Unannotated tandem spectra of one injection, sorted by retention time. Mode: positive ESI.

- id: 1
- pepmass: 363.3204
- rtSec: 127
| ProductMz | relative abundance % |
| :--- | :--- |
| 83.086 | 29 |
| 183.035 | 26 |
| 242.988 | 70 |
| 251.047 | 68 |
| 262.118 | 31 |
| 280.187 | 27 |
| 280.206 | 88 |
| 282.271 | 32 |
| 285.947 | 54 |
| 303.188 | 83 |
| 303.211 | 100 |
| 305.245 | 25 |
| 345.209 | 44 |
| 346.188 | 36 |

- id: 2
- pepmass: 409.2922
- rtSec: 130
| ProductMz | relative abundance % |
| :--- | :--- |
| 149.026 | 6 |
| 150.027 | 2 |
| 168.038 | 2 |
| 308.194 | 5 |
| 310.172 | 16 |
| 335.249 | 8 |
| 349.053 | 2 |
| 349.214 | 8 |
| 368.217 | 4 |
| 374.319 | 3 |
| 392.269 | 2 |
| 392.306 | 2 |
| 392.348 | 7 |
| 409.293 | 100 |

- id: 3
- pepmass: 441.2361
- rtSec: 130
| ProductMz | relative abundance % |
| :--- | :--- |
| 59.062 | 17 |
| 279.219 | 15 |
| 280.203 | 5 |
| 280.225 | 30 |
| 321.202 | 5 |
| 321.220 | 5 |
| 321.263 | 11 |
| 324.224 | 5 |
| 340.278 | 4 |
| 378.325 | 4 |
| 381.195 | 15 |
| 381.302 | 10 |
| 423.350 | 8 |
| 441.238 | 100 |

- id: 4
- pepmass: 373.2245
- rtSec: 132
| ProductMz | relative abundance % |
| :--- | :--- |
| 95.090 | 6 |
| 176.151 | 6 |
| 246.231 | 25 |
| 263.240 | 11 |
| 264.236 | 50 |
| 295.193 | 100 |
| 313.188 | 10 |
| 338.276 | 45 |
| 355.209 | 21 |
| 355.237 | 17 |
| 356.109 | 13 |
| 356.195 | 9 |
| 356.288 | 41 |
| 356.323 | 9 |

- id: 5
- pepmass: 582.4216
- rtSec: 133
| ProductMz | relative abundance % |
| :--- | :--- |
| 184.072 | 30 |
| 506.356 | 5 |
| 524.369 | 100 |
| 582.419 | 15 |

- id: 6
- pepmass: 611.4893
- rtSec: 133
| ProductMz | relative abundance % |
| :--- | :--- |
| 184.073 | 4 |
| 295.193 | 100 |
| 313.202 | 3 |
| 355.219 | 5 |
| 524.367 | 12 |
| 551.431 | 91 |

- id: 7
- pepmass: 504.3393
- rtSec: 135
| ProductMz | relative abundance % |
| :--- | :--- |
| 104.108 | 4 |
| 120.967 | 11 |
| 164.008 | 16 |
| 313.277 | 3 |
| 341.307 | 48 |
| 443.249 | 7 |
| 443.266 | 6 |
| 444.302 | 4 |
| 445.270 | 77 |
| 461.260 | 100 |
| 461.314 | 3 |
| 469.327 | 6 |
| 469.357 | 9 |
| 502.686 | 4 |

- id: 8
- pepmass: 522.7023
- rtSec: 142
| ProductMz | relative abundance % |
| :--- | :--- |
| 104.110 | 26 |
| 184.073 | 76 |
| 320.000 | 15 |
| 341.304 | 60 |
| 459.200 | 53 |
| 459.220 | 100 |
| 460.221 | 67 |
| 477.221 | 47 |
| 483.291 | 14 |
| 491.778 | 10 |
| 492.298 | 44 |
| 500.802 | 46 |
| 501.313 | 60 |
| 506.358 | 44 |

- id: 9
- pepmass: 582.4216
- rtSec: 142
| ProductMz | relative abundance % |
| :--- | :--- |
| 104.107 | 2 |
| 184.073 | 11 |
| 506.357 | 9 |
| 524.370 | 100 |
| 582.423 | 12 |

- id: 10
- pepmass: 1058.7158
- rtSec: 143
| ProductMz | relative abundance % |
| :--- | :--- |
| 104.108 | 1 |
| 506.362 | 1 |
| 524.373 | 5 |
| 525.370 | 1 |
| 538.391 | 1 |
| 546.351 | 2 |
| 797.042 | 1 |
| 805.026 | 1 |
| 997.579 | 1 |
| 1047.733 | 13 |
| 1048.735 | 3 |
| 1055.838 | 1 |
| 1058.715 | 100 |

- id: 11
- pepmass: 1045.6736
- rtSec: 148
| ProductMz | relative abundance % |
| :--- | :--- |
| 184.073 | 3 |
| 506.358 | 3 |
| 524.370 | 76 |
| 525.374 | 9 |
| 805.024 | 7 |
| 805.523 | 2 |
| 982.564 | 3 |
| 984.577 | 3 |
| 1043.635 | 4 |
| 1045.666 | 100 |

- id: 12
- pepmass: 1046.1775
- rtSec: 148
| ProductMz | relative abundance % |
| :--- | :--- |
| 104.106 | 2 |
| 184.073 | 3 |
| 506.357 | 4 |
| 524.369 | 78 |
| 525.374 | 27 |
| 526.389 | 2 |
| 546.354 | 6 |
| 805.012 | 2 |
| 805.529 | 9 |
| 982.570 | 2 |
| 983.571 | 3 |
| 1043.631 | 4 |
| 1044.642 | 4 |
| 1046.183 | 100 |

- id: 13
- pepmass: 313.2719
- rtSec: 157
| ProductMz | relative abundance % |
| :--- | :--- |
| 57.074 | 3 |
| 71.090 | 4 |
| 83.090 | 3 |
| 91.056 | 77 |
| 95.090 | 3 |
| 100.116 | 3 |
| 121.029 | 8 |
| 149.024 | 100 |
| 184.102 | 3 |
| 205.085 | 26 |
| 239.071 | 11 |
| 257.261 | 3 |
| 296.272 | 6 |
| 313.270 | 72 |

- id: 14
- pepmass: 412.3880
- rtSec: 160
| ProductMz | relative abundance % |
| :--- | :--- |
| 59.063 | 41 |
| 88.113 | 3 |
| 100.113 | 10 |
| 137.138 | 1 |
| 311.208 | 1 |
| 353.264 | 2 |
| 377.341 | 5 |
| 395.347 | 1 |
| 395.359 | 2 |
| 412.388 | 100 |

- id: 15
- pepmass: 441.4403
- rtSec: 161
| ProductMz | relative abundance % |
| :--- | :--- |
| 59.064 | 3 |
| 88.075 | 3 |
| 88.113 | 78 |
| 89.117 | 3 |
| 321.205 | 8 |
| 321.220 | 6 |
| 340.199 | 3 |
| 354.191 | 3 |
| 381.248 | 12 |
| 381.267 | 4 |
| 382.255 | 2 |
| 383.312 | 5 |
| 424.324 | 4 |
| 441.441 | 100 |

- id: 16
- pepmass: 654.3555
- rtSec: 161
| ProductMz | relative abundance % |
| :--- | :--- |
| 393.087 | 2 |
| 525.177 | 9 |
| 581.240 | 42 |
| 637.302 | 100 |

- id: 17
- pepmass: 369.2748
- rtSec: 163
| ProductMz | relative abundance % |
| :--- | :--- |
| 88.113 | 11 |
| 95.087 | 2 |
| 147.118 | 2 |
| 149.134 | 2 |
| 155.089 | 2 |
| 161.133 | 2 |
| 273.258 | 2 |
| 295.193 | 6 |
| 309.209 | 11 |
| 309.227 | 2 |
| 309.280 | 10 |
| 310.283 | 55 |
| 352.184 | 1 |
| 369.280 | 100 |

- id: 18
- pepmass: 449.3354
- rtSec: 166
| ProductMz | relative abundance % |
| :--- | :--- |
| 59.063 | 82 |
| 88.114 | 25 |
| 172.114 | 8 |
| 349.202 | 6 |
| 375.331 | 9 |
| 389.241 | 18 |
| 449.331 | 100 |

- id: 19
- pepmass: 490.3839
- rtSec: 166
| ProductMz | relative abundance % |
| :--- | :--- |
| 83.087 | 9 |
| 88.115 | 8 |
| 100.113 | 37 |
| 109.070 | 4 |
| 184.078 | 5 |
| 296.208 | 10 |
| 310.209 | 4 |
| 430.235 | 11 |
| 430.244 | 18 |
| 447.281 | 41 |
| 454.215 | 3 |
| 454.413 | 3 |
| 455.355 | 3 |
| 490.379 | 100 |

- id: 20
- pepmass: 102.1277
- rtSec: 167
| ProductMz | relative abundance % |
| :--- | :--- |
| 53.005 | 1 |
| 57.075 | 1 |
| 58.070 | 1 |
| 60.048 | 26 |
| 60.085 | 33 |
| 74.102 | 1 |
| 84.084 | 1 |
| 102.130 | 100 |

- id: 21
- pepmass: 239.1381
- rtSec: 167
| ProductMz | relative abundance % |
| :--- | :--- |
| 84.084 | 14 |
| 105.034 | 15 |
| 110.030 | 7 |
| 127.055 | 5 |
| 128.038 | 12 |
| 155.044 | 8 |
| 163.075 | 25 |
| 169.095 | 8 |
| 170.084 | 11 |
| 197.088 | 6 |
| 197.103 | 7 |
| 197.137 | 4 |
| 221.157 | 6 |
| 239.142 | 100 |

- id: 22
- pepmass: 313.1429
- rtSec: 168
| ProductMz | relative abundance % |
| :--- | :--- |
| 57.070 | 3 |
| 65.039 | 4 |
| 91.055 | 70 |
| 121.029 | 7 |
| 141.100 | 3 |
| 149.023 | 100 |
| 184.117 | 2 |
| 205.087 | 36 |
| 239.062 | 11 |
| 253.148 | 3 |
| 296.276 | 3 |
| 313.139 | 51 |

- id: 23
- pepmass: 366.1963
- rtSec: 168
| ProductMz | relative abundance % |
| :--- | :--- |
| 88.113 | 45 |
| 93.075 | 2 |
| 100.115 | 2 |
| 180.063 | 3 |
| 201.048 | 27 |
| 223.108 | 4 |
| 263.023 | 3 |
| 279.094 | 100 |
| 307.264 | 12 |
| 313.158 | 3 |
| 349.280 | 12 |
| 349.303 | 6 |
| 349.325 | 3 |
| 366.199 | 44 |

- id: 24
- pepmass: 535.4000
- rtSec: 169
| ProductMz | relative abundance % |
| :--- | :--- |
| 133.088 | 6 |
| 177.111 | 7 |
| 309.206 | 3 |
| 363.166 | 4 |
| 363.175 | 5 |
| 475.295 | 9 |
| 517.353 | 8 |
| 518.383 | 7 |
| 526.867 | 3 |
| 526.888 | 7 |
| 527.384 | 5 |
| 527.396 | 3 |
| 533.697 | 3 |
| 535.407 | 100 |

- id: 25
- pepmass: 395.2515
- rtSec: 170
| ProductMz | relative abundance % |
| :--- | :--- |
| 88.110 | 3 |
| 88.118 | 2 |
| 95.085 | 1 |
| 123.116 | 2 |
| 321.213 | 12 |
| 335.226 | 19 |
| 353.227 | 5 |
| 395.252 | 100 |

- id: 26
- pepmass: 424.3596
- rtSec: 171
| ProductMz | relative abundance % |
| :--- | :--- |
| 88.114 | 3 |
| 89.064 | 7 |
| 101.063 | 2 |
| 119.086 | 4 |
| 121.103 | 4 |
| 133.089 | 6 |
| 133.103 | 3 |
| 239.149 | 60 |
| 323.214 | 7 |
| 389.283 | 8 |
| 407.299 | 2 |
| 407.320 | 19 |
| 407.337 | 26 |
| 424.359 | 100 |

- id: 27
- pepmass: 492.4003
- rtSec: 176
| ProductMz | relative abundance % |
| :--- | :--- |
| 88.113 | 9 |
| 102.129 | 79 |
| 163.016 | 12 |
| 251.046 | 30 |
| 307.109 | 34 |
| 320.325 | 11 |
| 320.344 | 10 |
| 338.341 | 9 |
| 363.172 | 91 |
| 419.235 | 55 |
| 433.270 | 21 |
| 474.329 | 16 |
| 475.296 | 100 |
| 492.401 | 68 |

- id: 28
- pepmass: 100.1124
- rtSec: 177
| ProductMz | relative abundance % |
| :--- | :--- |
| 53.041 | 7 |
| 55.057 | 100 |
| 65.046 | 2 |
| 83.087 | 67 |
| 100.114 | 78 |

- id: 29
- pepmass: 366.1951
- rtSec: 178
| ProductMz | relative abundance % |
| :--- | :--- |
| 59.062 | 15 |
| 88.114 | 25 |
| 97.107 | 6 |
| 201.045 | 6 |
| 223.110 | 4 |
| 254.904 | 5 |
| 279.093 | 100 |
| 282.189 | 26 |
| 307.265 | 19 |
| 349.301 | 14 |
| 366.197 | 32 |

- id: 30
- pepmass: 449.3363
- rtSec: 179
| ProductMz | relative abundance % |
| :--- | :--- |
| 59.063 | 22 |
| 59.076 | 4 |
| 88.114 | 2 |
| 350.303 | 1 |
| 367.277 | 7 |
| 389.223 | 1 |
| 389.250 | 3 |
| 389.260 | 16 |
| 432.350 | 3 |
| 449.339 | 100 |

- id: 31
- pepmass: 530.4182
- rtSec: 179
| ProductMz | relative abundance % |
| :--- | :--- |
| 59.064 | 2 |
| 88.114 | 100 |
| 104.106 | 15 |
| 389.269 | 9 |
| 424.251 | 6 |
| 429.220 | 6 |
| 445.219 | 13 |
| 447.408 | 25 |
| 471.279 | 13 |
| 471.301 | 36 |
| 471.326 | 46 |
| 472.263 | 26 |
| 513.356 | 34 |

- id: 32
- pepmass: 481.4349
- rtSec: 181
| ProductMz | relative abundance % |
| :--- | :--- |
| 59.064 | 60 |
| 88.113 | 43 |
| 184.075 | 48 |
| 309.205 | 42 |
| 323.231 | 61 |
| 339.206 | 47 |
| 407.270 | 35 |
| 421.153 | 42 |
| 421.176 | 46 |
| 421.200 | 40 |
| 421.218 | 100 |
| 445.403 | 32 |
| 463.406 | 50 |
| 464.120 | 33 |

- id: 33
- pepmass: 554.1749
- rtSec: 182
| ProductMz | relative abundance % |
| :--- | :--- |
| 207.031 | 16 |
| 223.062 | 32 |
| 265.021 | 6 |
| 267.001 | 21 |
| 281.051 | 27 |
| 297.083 | 9 |
| 355.068 | 76 |
| 371.101 | 100 |
| 429.077 | 6 |
| 494.229 | 5 |
| 519.131 | 5 |
| 537.151 | 15 |
| 537.438 | 7 |
| 554.172 | 29 |

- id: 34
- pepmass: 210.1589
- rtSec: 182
| ProductMz | relative abundance % |
| :--- | :--- |
| 59.050 | 10 |
| 109.037 | 5 |
| 125.073 | 10 |
| 126.064 | 76 |
| 168.070 | 11 |
| 168.111 | 34 |
| 193.143 | 42 |
| 210.157 | 100 |

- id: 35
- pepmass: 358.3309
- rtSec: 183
| ProductMz | relative abundance % |
| :--- | :--- |
| 60.046 | 3 |
| 88.114 | 2 |
| 102.092 | 3 |
| 229.037 | 2 |
| 252.264 | 2 |
| 254.290 | 2 |
| 256.963 | 7 |
| 270.277 | 3 |
| 282.278 | 17 |
| 295.304 | 2 |
| 300.288 | 26 |
| 340.314 | 2 |
| 341.092 | 46 |
| 358.329 | 100 |

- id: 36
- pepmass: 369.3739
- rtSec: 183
| ProductMz | relative abundance % |
| :--- | :--- |
| 59.068 | 4 |
| 88.114 | 8 |
| 111.114 | 4 |
| 127.081 | 4 |
| 197.131 | 4 |
| 266.253 | 6 |
| 294.293 | 12 |
| 309.244 | 5 |
| 309.276 | 32 |
| 310.282 | 100 |
| 334.314 | 5 |
| 369.374 | 31 |

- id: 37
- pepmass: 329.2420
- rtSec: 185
| ProductMz | relative abundance % |
| :--- | :--- |
| 98.985 | 12 |
| 174.992 | 6 |
| 176.987 | 3 |
| 228.121 | 1 |
| 250.990 | 1 |
| 250.999 | 4 |
| 252.995 | 3 |
| 253.008 | 1 |
| 270.153 | 2 |
| 294.199 | 1 |
| 312.312 | 1 |
| 329.242 | 100 |

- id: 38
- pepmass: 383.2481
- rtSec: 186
| ProductMz | relative abundance % |
| :--- | :--- |
| 323.225 | 100 |
| 341.236 | 3 |
| 383.252 | 28 |

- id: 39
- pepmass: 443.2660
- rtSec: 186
| ProductMz | relative abundance % |
| :--- | :--- |
| 309.209 | 23 |
| 323.225 | 100 |
| 341.237 | 3 |
| 383.247 | 21 |
| 383.279 | 7 |
| 443.268 | 23 |

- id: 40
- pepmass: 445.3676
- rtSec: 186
| ProductMz | relative abundance % |
| :--- | :--- |
| 83.087 | 6 |
| 100.113 | 11 |
| 101.115 | 5 |
| 307.250 | 9 |
| 311.216 | 9 |
| 323.227 | 18 |
| 324.224 | 20 |
| 325.235 | 41 |
| 367.268 | 11 |
| 384.256 | 4 |
| 384.280 | 6 |
| 385.253 | 20 |
| 385.288 | 5 |
| 445.363 | 100 |

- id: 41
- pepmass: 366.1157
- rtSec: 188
| ProductMz | relative abundance % |
| :--- | :--- |
| 58.065 | 24 |
| 88.110 | 30 |
| 88.118 | 60 |
| 95.088 | 21 |
| 201.041 | 46 |
| 279.087 | 36 |
| 279.097 | 72 |
| 279.123 | 72 |
| 306.118 | 75 |
| 325.247 | 77 |
| 348.327 | 90 |
| 349.274 | 100 |
| 349.292 | 40 |
| 349.310 | 100 |

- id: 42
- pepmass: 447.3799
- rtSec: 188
| ProductMz | relative abundance % |
| :--- | :--- |
| 177.056 | 1 |
| 313.184 | 1 |
| 313.206 | 7 |
| 325.227 | 2 |
| 327.218 | 20 |
| 329.228 | 1 |
| 345.227 | 2 |
| 387.231 | 5 |
| 387.255 | 1 |
| 387.271 | 2 |
| 430.361 | 4 |
| 447.383 | 100 |

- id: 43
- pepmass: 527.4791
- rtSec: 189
| ProductMz | relative abundance % |
| :--- | :--- |
| 60.048 | 2 |
| 254.206 | 3 |
| 271.235 | 11 |
| 282.285 | 3 |
| 300.292 | 3 |
| 318.298 | 2 |
| 363.217 | 3 |
| 405.217 | 1 |
| 407.231 | 3 |
| 463.449 | 2 |
| 467.293 | 2 |
| 491.463 | 3 |
| 509.470 | 8 |
| 527.475 | 100 |

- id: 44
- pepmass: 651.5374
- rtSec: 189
| ProductMz | relative abundance % |
| :--- | :--- |
| 137.061 | 1 |
| 293.230 | 4 |
| 307.244 | 10 |
| 327.278 | 2 |
| 367.260 | 1 |
| 367.283 | 9 |
| 399.302 | 16 |
| 510.385 | 7 |
| 510.409 | 1 |
| 577.494 | 1 |
| 591.530 | 6 |
| 633.516 | 3 |
| 633.542 | 1 |
| 651.535 | 100 |

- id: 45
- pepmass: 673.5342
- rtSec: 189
| ProductMz | relative abundance % |
| :--- | :--- |
| 329.242 | 100 |
| 367.280 | 15 |
| 389.261 | 6 |
| 613.505 | 9 |
| 673.528 | 63 |

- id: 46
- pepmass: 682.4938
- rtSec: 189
| ProductMz | relative abundance % |
| :--- | :--- |
| 184.075 | 1 |
| 324.188 | 17 |
| 327.289 | 10 |
| 338.200 | 11 |
| 398.216 | 3 |
| 416.224 | 1 |
| 430.248 | 7 |
| 541.400 | 1 |
| 608.452 | 4 |
| 608.472 | 3 |
| 622.466 | 1 |
| 664.473 | 12 |
| 664.500 | 4 |
| 682.492 | 100 |

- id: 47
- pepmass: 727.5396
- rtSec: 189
| ProductMz | relative abundance % |
| :--- | :--- |
| 309.210 | 18 |
| 323.226 | 10 |
| 383.247 | 6 |
| 443.268 | 18 |
| 607.496 | 12 |
| 667.517 | 100 |
| 727.536 | 7 |

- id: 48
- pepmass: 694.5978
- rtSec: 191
| ProductMz | relative abundance % |
| :--- | :--- |
| 184.073 | 8 |
| 349.273 | 4 |
| 350.306 | 100 |
| 367.272 | 2 |
| 367.295 | 3 |
| 368.288 | 3 |
| 407.260 | 7 |
| 579.532 | 33 |
| 634.468 | 6 |
| 674.510 | 3 |
| 676.457 | 5 |
| 694.596 | 26 |

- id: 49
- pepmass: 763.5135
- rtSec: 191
| ProductMz | relative abundance % |
| :--- | :--- |
| 184.076 | 6 |
| 309.209 | 13 |
| 383.242 | 7 |
| 401.259 | 7 |
| 419.227 | 8 |
| 580.409 | 5 |
| 635.492 | 4 |
| 635.508 | 5 |
| 653.479 | 5 |
| 653.499 | 9 |
| 690.460 | 8 |
| 705.462 | 10 |
| 727.540 | 19 |
| 763.509 | 100 |

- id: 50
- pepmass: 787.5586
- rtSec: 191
| ProductMz | relative abundance % |
| :--- | :--- |
| 184.074 | 5 |
| 309.209 | 15 |
| 383.246 | 5 |
| 401.261 | 3 |
| 443.266 | 53 |
| 503.313 | 2 |
| 607.505 | 1 |
| 635.475 | 2 |
| 635.497 | 3 |
| 653.502 | 6 |
| 667.516 | 10 |
| 727.433 | 1 |
| 727.535 | 22 |
| 787.557 | 100 |

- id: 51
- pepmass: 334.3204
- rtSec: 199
| ProductMz | relative abundance % |
| :--- | :--- |
| 57.037 | 5 |
| 57.075 | 5 |
| 71.086 | 5 |
| 75.047 | 5 |
| 81.074 | 6 |
| 93.056 | 10 |
| 119.087 | 6 |
| 203.175 | 5 |
| 235.203 | 4 |
| 289.295 | 4 |
| 317.250 | 8 |
| 317.306 | 100 |
| 317.327 | 12 |
| 334.317 | 66 |

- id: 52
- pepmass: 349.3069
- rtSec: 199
| ProductMz | relative abundance % |
| :--- | :--- |
| 121.104 | 3 |
| 149.028 | 3 |
| 194.892 | 3 |
| 206.099 | 7 |
| 254.005 | 2 |
| 265.169 | 3 |
| 286.901 | 4 |
| 289.271 | 4 |
| 296.924 | 8 |
| 331.344 | 2 |
| 331.951 | 9 |
| 331.980 | 3 |
| 332.190 | 2 |
| 349.306 | 100 |

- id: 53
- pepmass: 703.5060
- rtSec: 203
| ProductMz | relative abundance % |
| :--- | :--- |
| 89.060 | 2 |
| 124.999 | 2 |
| 133.087 | 2 |
| 184.073 | 58 |
| 221.140 | 2 |
| 341.328 | 2 |
| 562.409 | 5 |
| 599.231 | 2 |
| 685.568 | 7 |
| 686.400 | 2 |
| 694.986 | 7 |
| 695.018 | 3 |
| 701.245 | 2 |
| 703.510 | 100 |

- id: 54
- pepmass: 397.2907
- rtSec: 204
| ProductMz | relative abundance % |
| :--- | :--- |
| 59.065 | 5 |
| 88.114 | 5 |
| 110.106 | 2 |
| 137.152 | 3 |
| 155.029 | 9 |
| 155.036 | 3 |
| 173.043 | 21 |
| 216.952 | 4 |
| 285.169 | 16 |
| 337.185 | 3 |
| 338.958 | 4 |
| 379.264 | 3 |
| 379.295 | 3 |
| 397.291 | 100 |

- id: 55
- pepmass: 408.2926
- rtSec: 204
| ProductMz | relative abundance % |
| :--- | :--- |
| 71.087 | 3 |
| 81.072 | 5 |
| 95.087 | 3 |
| 113.133 | 3 |
| 121.102 | 4 |
| 136.043 | 11 |
| 149.023 | 100 |
| 149.131 | 4 |
| 167.034 | 13 |
| 261.148 | 4 |
| 273.259 | 3 |
| 279.158 | 10 |
| 391.281 | 72 |
| 408.292 | 78 |

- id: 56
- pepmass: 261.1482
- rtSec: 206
| ProductMz | relative abundance % |
| :--- | :--- |
| 88.122 | 6 |
| 98.976 | 100 |
| 99.979 | 18 |
| 140.000 | 27 |
| 141.004 | 23 |
| 141.021 | 7 |
| 141.040 | 2 |
| 158.989 | 10 |
| 159.035 | 24 |
| 160.037 | 5 |
| 177.073 | 11 |
| 201.059 | 30 |
| 201.098 | 35 |
| 220.067 | 6 |

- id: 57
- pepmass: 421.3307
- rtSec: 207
| ProductMz | relative abundance % |
| :--- | :--- |
| 88.116 | 3 |
| 154.934 | 3 |
| 257.000 | 17 |
| 257.031 | 4 |
| 275.005 | 3 |
| 282.958 | 6 |
| 298.009 | 5 |
| 300.986 | 7 |
| 321.146 | 7 |
| 338.204 | 6 |
| 338.956 | 7 |
| 356.084 | 4 |
| 361.243 | 5 |
| 421.327 | 100 |

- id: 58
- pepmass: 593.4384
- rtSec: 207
| ProductMz | relative abundance % |
| :--- | :--- |
| 89.060 | 3 |
| 133.085 | 6 |
| 177.115 | 4 |
| 199.129 | 2 |
| 221.139 | 4 |
| 265.162 | 2 |
| 413.264 | 4 |
| 450.272 | 4 |
| 458.791 | 2 |
| 584.917 | 3 |
| 584.931 | 11 |
| 584.965 | 3 |
| 585.430 | 4 |
| 593.440 | 100 |

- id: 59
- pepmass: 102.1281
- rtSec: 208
| ProductMz | relative abundance % |
| :--- | :--- |
| 58.070 | 2 |
| 60.048 | 46 |
| 60.085 | 30 |
| 102.129 | 100 |

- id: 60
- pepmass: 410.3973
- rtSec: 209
| ProductMz | relative abundance % |
| :--- | :--- |
| 88.113 | 40 |
| 100.118 | 8 |
| 149.025 | 68 |
| 150.026 | 70 |
| 151.028 | 50 |
| 168.036 | 19 |
| 184.063 | 7 |
| 281.168 | 16 |
| 311.164 | 10 |
| 375.330 | 8 |
| 392.289 | 8 |
| 393.288 | 100 |
| 393.323 | 19 |
| 393.381 | 30 |

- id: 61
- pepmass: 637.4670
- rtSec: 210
| ProductMz | relative abundance % |
| :--- | :--- |
| 133.088 | 4 |
| 177.103 | 3 |
| 221.149 | 1 |
| 353.219 | 4 |
| 490.243 | 3 |
| 494.302 | 3 |
| 496.400 | 12 |
| 502.825 | 2 |
| 517.211 | 1 |
| 517.841 | 1 |
| 619.426 | 1 |
| 628.954 | 18 |
| 629.451 | 5 |
| 637.463 | 100 |

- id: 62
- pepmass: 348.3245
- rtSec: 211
| ProductMz | relative abundance % |
| :--- | :--- |
| 86.098 | 6 |
| 88.114 | 7 |
| 98.984 | 14 |
| 113.057 | 4 |
| 113.062 | 7 |
| 174.999 | 3 |
| 176.991 | 5 |
| 252.996 | 15 |
| 254.990 | 5 |
| 264.137 | 3 |
| 265.209 | 3 |
| 313.270 | 5 |
| 331.001 | 35 |
| 348.324 | 100 |

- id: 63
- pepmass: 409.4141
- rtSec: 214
| ProductMz | relative abundance % |
| :--- | :--- |
| 71.088 | 4 |
| 100.112 | 22 |
| 113.133 | 3 |
| 149.023 | 100 |
| 150.026 | 54 |
| 167.033 | 13 |
| 168.036 | 8 |
| 279.156 | 5 |
| 280.164 | 12 |
| 349.263 | 4 |
| 391.037 | 2 |
| 391.286 | 4 |
| 392.287 | 86 |
| 409.417 | 20 |

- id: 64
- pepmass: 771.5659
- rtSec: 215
| ProductMz | relative abundance % |
| :--- | :--- |
| 184.072 | 3 |
| 381.298 | 3 |
| 411.953 | 2 |
| 413.265 | 100 |
| 630.499 | 3 |
| 753.519 | 3 |
| 771.568 | 23 |

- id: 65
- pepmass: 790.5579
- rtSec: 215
| ProductMz | relative abundance % |
| :--- | :--- |
| 184.073 | 13 |
| 605.548 | 2 |
| 649.493 | 1 |
| 649.533 | 1 |
| 690.461 | 2 |
| 754.547 | 1 |
| 772.546 | 13 |
| 790.552 | 100 |

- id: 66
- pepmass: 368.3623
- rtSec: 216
| ProductMz | relative abundance % |
| :--- | :--- |
| 59.064 | 100 |
| 88.118 | 4 |
| 101.063 | 4 |
| 102.128 | 6 |
| 239.157 | 4 |
| 281.167 | 6 |
| 281.193 | 6 |
| 309.279 | 33 |
| 310.292 | 7 |
| 310.314 | 20 |
| 326.315 | 3 |
| 351.243 | 10 |
| 351.336 | 5 |
| 368.366 | 32 |

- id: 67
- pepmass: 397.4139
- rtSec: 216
| ProductMz | relative abundance % |
| :--- | :--- |
| 59.067 | 3 |
| 88.078 | 9 |
| 88.113 | 100 |
| 102.130 | 3 |
| 155.030 | 34 |
| 173.041 | 29 |
| 285.165 | 36 |
| 323.226 | 22 |
| 323.242 | 13 |
| 337.238 | 8 |
| 337.254 | 6 |
| 338.173 | 9 |
| 379.253 | 3 |
| 379.311 | 4 |

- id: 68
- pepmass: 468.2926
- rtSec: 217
| ProductMz | relative abundance % |
| :--- | :--- |
| 88.110 | 10 |
| 89.059 | 7 |
| 102.131 | 5 |
| 133.085 | 9 |
| 177.105 | 7 |
| 283.174 | 62 |
| 348.254 | 12 |
| 348.263 | 8 |
| 408.277 | 49 |
| 433.402 | 7 |
| 451.358 | 31 |
| 451.394 | 5 |
| 451.415 | 9 |
| 468.293 | 100 |

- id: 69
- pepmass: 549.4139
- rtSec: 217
| ProductMz | relative abundance % |
| :--- | :--- |
| 89.062 | 5 |
| 133.083 | 5 |
| 199.125 | 3 |
| 204.983 | 9 |
| 273.118 | 6 |
| 309.201 | 3 |
| 317.107 | 36 |
| 377.119 | 9 |
| 489.249 | 80 |
| 503.311 | 3 |
| 507.242 | 3 |
| 540.899 | 28 |
| 541.398 | 6 |
| 549.417 | 100 |

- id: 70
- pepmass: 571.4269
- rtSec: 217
| ProductMz | relative abundance % |
| :--- | :--- |
| 89.065 | 5 |
| 133.084 | 8 |
| 181.121 | 4 |
| 301.136 | 2 |
| 381.309 | 5 |
| 413.265 | 100 |
| 508.257 | 9 |
| 511.201 | 5 |
| 553.359 | 5 |
| 562.921 | 25 |
| 571.427 | 96 |

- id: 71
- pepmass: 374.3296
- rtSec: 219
| ProductMz | relative abundance % |
| :--- | :--- |
| 57.072 | 7 |
| 88.115 | 14 |
| 127.115 | 4 |
| 143.085 | 2 |
| 145.122 | 10 |
| 213.183 | 100 |
| 217.164 | 2 |
| 291.149 | 6 |
| 329.014 | 3 |
| 339.290 | 3 |
| 357.269 | 13 |
| 357.306 | 22 |
| 374.326 | 57 |

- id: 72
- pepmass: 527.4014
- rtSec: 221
| ProductMz | relative abundance % |
| :--- | :--- |
| 59.063 | 3 |
| 89.060 | 6 |
| 133.086 | 10 |
| 177.111 | 7 |
| 221.137 | 2 |
| 323.224 | 3 |
| 384.234 | 3 |
| 386.284 | 3 |
| 467.251 | 5 |
| 492.426 | 2 |
| 510.409 | 3 |
| 518.889 | 29 |
| 519.384 | 7 |
| 527.401 | 100 |

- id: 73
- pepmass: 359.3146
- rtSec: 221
| ProductMz | relative abundance % |
| :--- | :--- |
| 59.066 | 3 |
| 88.112 | 14 |
| 197.074 | 4 |
| 226.116 | 5 |
| 240.977 | 9 |
| 255.109 | 5 |
| 267.268 | 13 |
| 272.169 | 6 |
| 285.282 | 7 |
| 298.949 | 4 |
| 341.299 | 27 |
| 341.314 | 7 |
| 342.096 | 100 |
| 342.153 | 10 |

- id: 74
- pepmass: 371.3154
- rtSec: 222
| ProductMz | relative abundance % |
| :--- | :--- |
| 59.064 | 58 |
| 88.115 | 11 |
| 101.059 | 9 |
| 102.125 | 9 |
| 111.046 | 16 |
| 129.056 | 25 |
| 147.069 | 10 |
| 241.175 | 13 |
| 268.260 | 19 |
| 311.157 | 5 |
| 311.290 | 23 |
| 312.296 | 100 |
| 354.194 | 8 |
| 354.358 | 19 |

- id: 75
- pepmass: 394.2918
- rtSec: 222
| ProductMz | relative abundance % |
| :--- | :--- |
| 59.064 | 13 |
| 100.113 | 9 |
| 149.023 | 64 |
| 150.026 | 79 |
| 151.028 | 79 |
| 152.030 | 39 |
| 169.039 | 24 |
| 170.044 | 14 |
| 195.125 | 20 |
| 334.012 | 9 |
| 376.267 | 11 |
| 377.259 | 23 |
| 377.322 | 43 |
| 394.294 | 100 |

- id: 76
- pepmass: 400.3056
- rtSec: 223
| ProductMz | relative abundance % |
| :--- | :--- |
| 88.114 | 100 |
| 111.116 | 5 |
| 199.067 | 9 |
| 271.154 | 40 |
| 300.161 | 5 |
| 311.296 | 9 |
| 338.969 | 9 |
| 339.969 | 6 |
| 365.321 | 5 |
| 365.343 | 12 |
| 383.277 | 39 |
| 383.320 | 7 |
| 383.342 | 5 |
| 400.309 | 51 |

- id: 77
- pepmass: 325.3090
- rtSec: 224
| ProductMz | relative abundance % |
| :--- | :--- |
| 57.077 | 29 |
| 88.114 | 100 |
| 88.125 | 39 |
| 111.119 | 35 |
| 125.094 | 32 |
| 180.174 | 38 |
| 208.168 | 62 |
| 224.106 | 28 |
| 242.186 | 52 |
| 251.239 | 30 |
| 269.249 | 35 |
| 289.309 | 32 |
| 307.303 | 58 |
| 308.261 | 67 |

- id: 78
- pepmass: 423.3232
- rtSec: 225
| ProductMz | relative abundance % |
| :--- | :--- |
| 88.109 | 4 |
| 88.119 | 8 |
| 149.019 | 2 |
| 214.992 | 5 |
| 340.185 | 5 |
| 363.249 | 16 |
| 363.274 | 5 |
| 423.327 | 100 |

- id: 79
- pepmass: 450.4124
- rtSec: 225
| ProductMz | relative abundance % |
| :--- | :--- |
| 59.063 | 100 |
| 60.067 | 12 |
| 60.086 | 11 |
| 133.090 | 3 |
| 151.094 | 10 |
| 184.070 | 6 |
| 285.282 | 7 |
| 341.053 | 7 |
| 347.318 | 41 |
| 347.342 | 6 |
| 363.230 | 5 |
| 391.279 | 17 |
| 433.387 | 11 |
| 433.402 | 4 |

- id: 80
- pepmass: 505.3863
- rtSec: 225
| ProductMz | relative abundance % |
| :--- | :--- |
| 115.080 | 4 |
| 115.093 | 22 |
| 445.270 | 43 |
| 487.440 | 36 |
| 496.879 | 99 |
| 505.390 | 100 |

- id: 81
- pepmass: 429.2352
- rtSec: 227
| ProductMz | relative abundance % |
| :--- | :--- |
| 88.118 | 2 |
| 89.116 | 2 |
| 429.241 | 100 |

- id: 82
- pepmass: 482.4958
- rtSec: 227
| ProductMz | relative abundance % |
| :--- | :--- |
| 88.114 | 84 |
| 100.112 | 36 |
| 104.108 | 14 |
| 283.167 | 11 |
| 283.178 | 52 |
| 341.302 | 42 |
| 424.305 | 19 |
| 441.329 | 38 |
| 447.371 | 19 |
| 447.418 | 14 |
| 464.331 | 39 |
| 465.374 | 58 |
| 465.397 | 19 |
| 482.493 | 100 |

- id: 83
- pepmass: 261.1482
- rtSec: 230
| ProductMz | relative abundance % |
| :--- | :--- |
| 98.976 | 100 |
| 99.979 | 26 |
| 140.003 | 34 |
| 141.004 | 19 |
| 141.041 | 16 |
| 142.037 | 5 |
| 158.996 | 16 |
| 159.033 | 19 |
| 160.000 | 13 |
| 160.037 | 18 |
| 177.070 | 4 |
| 200.060 | 8 |
| 201.063 | 22 |
| 202.110 | 5 |

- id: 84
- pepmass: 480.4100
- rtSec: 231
| ProductMz | relative abundance % |
| :--- | :--- |
| 88.113 | 100 |
| 89.117 | 38 |
| 90.121 | 4 |
| 463.387 | 3 |
| 463.416 | 8 |

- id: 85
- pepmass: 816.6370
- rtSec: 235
| ProductMz | relative abundance % |
| :--- | :--- |
| 133.085 | 1 |
| 177.112 | 1 |
| 184.073 | 5 |
| 341.305 | 1 |
| 385.367 | 1 |
| 517.391 | 1 |
| 547.329 | 1 |
| 639.496 | 3 |
| 657.507 | 3 |
| 675.507 | 1 |
| 780.511 | 2 |
| 798.530 | 10 |
| 799.618 | 8 |
| 816.636 | 100 |

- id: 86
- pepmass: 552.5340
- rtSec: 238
| ProductMz | relative abundance % |
| :--- | :--- |
| 59.063 | 5 |
| 88.114 | 37 |
| 161.100 | 2 |
| 177.124 | 3 |
| 184.074 | 20 |
| 387.365 | 2 |
| 492.216 | 7 |
| 492.297 | 2 |
| 492.323 | 2 |
| 534.382 | 2 |
| 534.514 | 3 |
| 535.448 | 7 |
| 535.472 | 4 |
| 552.532 | 100 |

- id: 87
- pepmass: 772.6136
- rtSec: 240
| ProductMz | relative abundance % |
| :--- | :--- |
| 133.085 | 1 |
| 184.074 | 5 |
| 313.273 | 2 |
| 341.342 | 1 |
| 413.268 | 1 |
| 491.377 | 1 |
| 531.395 | 1 |
| 613.479 | 7 |
| 631.490 | 11 |
| 654.401 | 2 |
| 736.484 | 3 |
| 754.509 | 12 |
| 755.581 | 10 |
| 772.606 | 100 |

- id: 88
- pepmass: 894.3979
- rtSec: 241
| ProductMz | relative abundance % |
| :--- | :--- |
| 649.215 | 3 |
| 689.239 | 3 |
| 767.284 | 9 |
| 768.284 | 4 |
| 807.301 | 5 |
| 808.332 | 3 |
| 869.369 | 70 |
| 870.367 | 14 |
| 885.363 | 100 |
| 886.369 | 61 |
| 887.372 | 9 |

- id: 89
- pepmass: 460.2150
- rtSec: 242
| ProductMz | relative abundance % |
| :--- | :--- |
| 88.116 | 4 |
| 91.055 | 8 |
| 119.088 | 21 |
| 187.018 | 4 |
| 377.086 | 5 |
| 425.366 | 6 |
| 460.213 | 100 |

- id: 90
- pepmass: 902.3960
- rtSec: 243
| ProductMz | relative abundance % |
| :--- | :--- |
| 649.207 | 5 |
| 689.239 | 6 |
| 729.270 | 2 |
| 767.285 | 14 |
| 807.316 | 12 |
| 882.534 | 2 |
| 885.361 | 100 |
| 886.360 | 16 |
| 887.318 | 4 |
| 902.388 | 13 |

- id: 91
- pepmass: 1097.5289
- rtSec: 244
| ProductMz | relative abundance % |
| :--- | :--- |
| 391.285 | 3 |
| 767.283 | 4 |
| 807.310 | 3 |
| 885.362 | 100 |
| 886.368 | 22 |
| 902.388 | 23 |
| 902.885 | 4 |
| 903.394 | 4 |
| 907.335 | 2 |
| 908.346 | 2 |

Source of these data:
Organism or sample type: Mus musculus
Sample: health: diabetic; material: kidney; enos background: +/+; genotype: db/db
Project: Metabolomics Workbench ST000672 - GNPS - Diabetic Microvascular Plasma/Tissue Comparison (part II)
